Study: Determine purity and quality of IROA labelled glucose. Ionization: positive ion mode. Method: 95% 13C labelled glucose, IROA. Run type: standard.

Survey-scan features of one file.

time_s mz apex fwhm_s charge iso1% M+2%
265 89.042 1.4e7 2 - - -
266 100.076 3.0e7 3 - - -
268 240.180 5.8e6 3 1 11 -
269 100.076 3.1e7 3 - - -
271 88.076 1.3e7 2 - - -
275 100.076 3.4e7 8 - - -
275 98.513 9.7e6 301 - - -
276 100.076 3.5e7 1 - - -
277 88.076 1.3e7 2 - - -
279 100.076 3.6e7 3 1 6 -
279 145.134 2.7e6 59 - - -
282 102.034 1.0e7 44 - - -
282 100.076 3.7e7 6 - - -
291 162.998 3.5e6 222 - - -
292 180.159 2.6e6 4 1 10 -
293 100.076 2.4e7 2 - - -
294 100.076 2.3e7 3 - - -
295 88.076 1.3e7 4 - - -
296 88.076 1.3e7 4 - - -
297 102.034 1.1e7 14 - - -
301 88.076 1.3e7 5 - - -
308 171.993 2.5e6 269 - - -
309 88.076 1.3e7 3 - - -
310 102.034 1.3e7 13 - - -
310 88.076 1.3e7 2 - - -
311 88.076 1.3e7 2 - - -
314 100.076 1.4e7 12 - - -
318 88.076 1.3e7 6 - - -
318 302.196 3.5e6 3 1 17 -
319 88.076 1.4e7 3 - - -
324 227.175 1.8e7 4 1 12 1
324 272.233 3.8e6 4 1 16 -
327 88.076 1.3e7 1 - - -
330 100.076 1.2e7 51 - - -
334 88.076 1.4e7 10 - - -
338 102.034 1.5e7 27 - - -
338 111.021 3.5e6 413 - - -
342 81.521 2.5e6 10 - - -
348 102.034 1.4e7 13 - - -
352 88.076 1.4e7 16 - - -
355 102.034 1.4e7 6 - - -
357 88.076 1.4e7 5 - - -
358 102.034 1.4e7 2 - - -
362 81.521 2.6e6 13 - - -
364 130.159 5.1e6 6 1 9 -
365 88.076 1.4e7 6 - - -
366 88.076 1.4e7 1 - - -
368 102.034 1.7e7 19 - - -
370 154.088 9.4e6 3 1 3 -
370 153.085 2.8e6 4 - - -
370 238.201 3.2e6 4 1 13 -
372 88.076 1.4e7 2 - - -
377 88.076 1.4e7 4 - - -
377 100.076 9.8e6 1 - - -
377 81.521 2.5e6 11 - - -
378 88.076 1.3e7 2 - - -
380 90.526 9.2e6 44 - - -
380 100.076 9.8e6 66 - - -
381 102.034 1.5e7 4 - - -
384 102.034 1.6e7 4 - - -
386 88.076 1.4e7 1 - - -
389 102.034 1.6e7 4 - - -
391 102.034 1.6e7 2 - - -
392 102.046 6.6e6 53 - - -
392 81.521 2.7e6 9 - - -
399 102.034 1.7e7 9 - - -
404 81.521 2.8e6 12 - - -
404 102.034 1.7e7 6 - - -
407 88.076 1.4e7 2 - - -
409 102.034 1.6e7 4 - - -
410 88.076 1.4e7 3 - - -
413 88.076 1.5e7 5 - - -
414 102.034 1.7e7 7 - - -
418 102.034 1.7e7 4 - - -
422 88.076 1.5e7 6 - - -
424 102.034 1.7e7 5 - - -
432 102.034 1.8e7 12 1 1 -
432 81.521 2.6e6 31 - - -
437 88.076 1.5e7 4 - - -
439 102.034 1.8e7 4 - - -
442 88.076 1.5e7 6 - - -
443 88.076 1.5e7 1 - - -
444 102.034 1.8e7 1 - - -
446 88.076 1.6e7 2 - - -
446 102.034 1.8e7 2 - - -
450 102.034 1.8e7 6 - - -
452 498.402 1.1e7 4 1 26 4
452 453.344 1.0e7 3 1 26 4
452 475.326 5.8e6 3 1 26 4
453 102.034 1.8e7 4 - - -
456 88.076 1.5e7 3 - - -
457 102.034 1.9e7 4 - - -
458 88.076 1.5e7 4 - - -
462 88.076 1.6e7 5 - - -
464 102.034 1.8e7 4 - - -
465 102.034 1.8e7 1 - - -
468 102.034 1.9e7 3 - - -
469 102.046 5.7e6 5 - - -
469 81.521 2.8e6 36 - - -
471 102.034 2.0e7 4 - - -
471 110.020 1.7e7 202 - - -
471 88.076 1.6e7 1 - - -
474 102.034 2.0e7 6 1 1 -
474 88.076 1.6e7 1 - - -
475 81.521 2.5e6 1 - - -
483 102.046 5.9e6 17 - - -
488 102.034 2.0e7 6 - - -
490 102.046 5.3e6 2 - - -
494 88.076 1.7e7 2 - - -
495 88.076 1.6e7 1 - - -
498 81.521 3.0e6 38 - - -
503 102.046 5.8e6 26 - - -
509 102.034 2.0e7 19 - - -
509 88.076 1.6e7 2 - - -
509 387.249 5.1e6 4 1 21 3
509 432.307 3.1e6 3 1 21 -
513 340.260 1.3e7 3 2 41 -
513 679.512 8.0e6 3 1 44 9
513 701.494 6.9e6 3 1 36 10
513 724.570 5.8e6 4 1 46 11
518 102.034 2.0e7 8 - - -
518 81.521 3.0e6 32 - - -
522 183.078 2.5e6 6 - - -
524 100.076 9.2e6 211 - - -
525 102.046 5.7e6 33 - - -
525 102.034 2.1e7 4 - - -
525 83.061 8.6e6 195 - - -
527 88.076 1.7e7 4 - - -
529 102.034 2.0e7 3 - - -
531 88.076 1.6e7 2 - - -
532 88.076 1.6e7 2 - - -
534 102.034 2.0e7 6 - - -
540 102.034 2.1e7 4 - - -
541 88.076 1.7e7 4 - - -
542 102.034 2.1e7 1 1 1 -
543 88.076 1.7e7 2 - - -
547 88.076 1.6e7 2 - - -
550 102.034 2.2e7 4 - - -
551 81.521 3.1e6 10 - - -
552 88.076 1.7e7 4 - - -
554 102.034 2.2e7 4 - - -
559 102.034 2.1e7 3 - - -
559 102.046 5.3e6 41 - - -
560 88.076 1.7e7 7 - - -
562 244.191 4.6e6 7 1 14 -
565 102.034 2.2e7 5 - - -
566 81.521 3.0e6 21 - - -
570 88.076 1.7e7 2 - - -
571 158.190 1.8e7 3 1 11 -
572 102.034 2.1e7 2 - - -
575 102.034 2.2e7 2 - - -
575 88.076 1.8e7 7 - - -
575 122.060 2.5e6 4 - - -
578 102.034 2.2e7 2 - - -
581 122.060 2.5e6 2 - - -
582 102.034 2.2e7 5 - - -
584 83.061 1.1e7 56 - - -
584 122.060 2.5e6 3 - - -
584 88.076 1.7e7 1 - - -
585 102.034 2.1e7 1 - - -
587 102.034 2.2e7 8 - - -
587 401.265 2.9e6 4 1 24 -
592 88.076 1.6e7 2 - - -
597 122.060 2.6e6 11 - - -
601 102.046 5.4e6 10 - - -
603 88.076 1.7e7 4 - - -
606 122.060 2.6e6 3 - - -
606 102.034 2.2e7 2 - - -
606 81.521 3.0e6 32 - - -
608 236.222 7.2e6 36 - - -
608 83.061 1.0e7 23 - - -
608 122.060 2.6e6 4 - - -
609 102.034 2.2e7 2 - - -
609 88.076 1.7e7 2 - - -
611 219.195 1.3e7 36 1 13 -
613 264.253 8.9e6 36 - - -
614 102.034 2.3e7 5 - - -
614 122.060 2.5e6 5 - - -
616 216.196 2.8e6 5 1 12 -
616 88.076 1.8e7 5 - - -
619 102.034 2.4e7 8 - - -
619 83.061 1.1e7 24 - - -
620 122.547 1.3e7 252 - - -
621 102.046 5.3e6 20 - - -
622 242.148 3.6e6 5 1 8 -
622 111.039 4.2e6 273 - - -
623 88.076 1.8e7 3 - - -
624 122.060 2.6e6 2 - - -
626 102.046 5.6e6 6 - - -
626 88.076 1.7e7 3 - - -
626 102.034 2.5e7 4 - - -
628 88.076 1.8e7 5 - - -
629 102.034 2.4e7 2 - - -
630 228.196 5.0e6 27 1 14 -
630 167.013 6.1e6 353 - - -
633 102.034 2.3e7 2 1 1 -
633 250.178 4.0e6 25 - - -
634 88.076 1.7e7 4 - - -
638 88.076 1.8e7 3 - - -
639 102.034 2.4e7 5 1 1 -
